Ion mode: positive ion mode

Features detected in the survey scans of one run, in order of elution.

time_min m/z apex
17.71 437.367 9.0e1
17.71 610.501 8.6e1
17.71 666.658 8.1e1
17.71 322.286 8.0e1
17.71 724.633 5.4e1
17.71 444.327 5.1e1
17.72 518.447 1.3e2
17.72 475.382 1.3e2
17.72 424.358 1.3e2
17.72 535.481 1.2e2
17.72 621.581 1.2e2
17.72 561.490 1.1e2
17.72 558.465 1.1e2
17.72 425.366 8.4e1
17.72 649.623 8.1e1
17.72 568.456 7.4e1
17.72 371.273 7.3e1
17.72 422.354 7.2e1
17.72 713.592 6.8e1
17.72 471.353 6.6e1
17.72 702.675 6.2e1
17.72 412.369 4.4e1
17.72 398.346 4.1e1
17.72 419.322 1.3e2
17.72 480.434 1.3e2
17.72 559.470 1.3e2
17.72 466.414 1.3e2
17.72 532.465 1.2e2
17.72 732.560 1.2e2
17.72 464.399 1.1e2
17.72 658.484 1.1e2
17.72 407.326 1.0e2
17.72 633.586 1.0e2
17.72 447.347 9.6e1
17.72 429.305 9.1e1
17.72 431.324 8.9e1
17.72 449.365 8.8e1
17.72 582.476 8.0e1
17.72 417.306 6.7e1
17.72 368.297 6.3e1
17.73 540.530 1.3e2
17.73 503.410 1.2e2
17.73 530.439 1.2e2
17.73 478.415 1.2e2
17.73 463.383 1.2e2
17.73 674.626 1.1e2
17.73 461.366 1.1e2
17.73 676.640 1.1e2
17.73 712.602 1.1e2
17.73 653.548 1.0e2
17.73 451.383 9.7e1
17.73 659.507 9.4e1
17.73 391.280 8.8e1
17.73 669.551 7.3e1
17.73 729.606 6.8e1
17.73 469.432 6.6e1
17.73 484.472 6.3e1
17.73 352.302 5.3e1
17.73 420.338 5.0e1
17.74 493.426 1.3e2
17.74 595.477 1.0e2
17.74 504.429 1.0e2
17.74 544.456 1.0e2
17.74 668.574 9.4e1
17.74 526.517 9.4e1
17.74 476.399 8.9e1
17.74 726.624 8.7e1
17.74 514.410 7.9e1
17.74 498.489 7.0e1
17.74 705.508 6.8e1
17.74 697.593 6.6e1
17.74 354.278 6.1e1
17.74 684.184 5.7e1
17.75 582.572 1.3e2
17.75 644.575 1.2e2
17.75 492.429 1.2e2
17.75 459.339 1.2e2
17.75 664.652 1.1e2
17.75 481.430 1.1e2
17.75 577.527 1.1e2
17.75 525.501 1.1e2
17.75 515.415 1.0e2
17.75 688.635 9.7e1
17.75 652.654 7.9e1
17.75 689.510 7.4e1
17.75 666.669 7.3e1
17.75 500.398 6.6e1
17.75 367.310 6.4e1
17.75 749.531 5.9e1
17.75 816.600 4.6e1
17.75 536.147 4.2e1
17.76 485.368 1.3e2
17.76 421.341 1.1e2
17.76 553.525 1.1e2
17.76 477.394 1.1e2
17.76 397.334 8.9e1
17.76 625.523 7.5e1
17.76 422.347 7.2e1
17.76 448.370 6.9e1
17.76 229.141 5.0e1
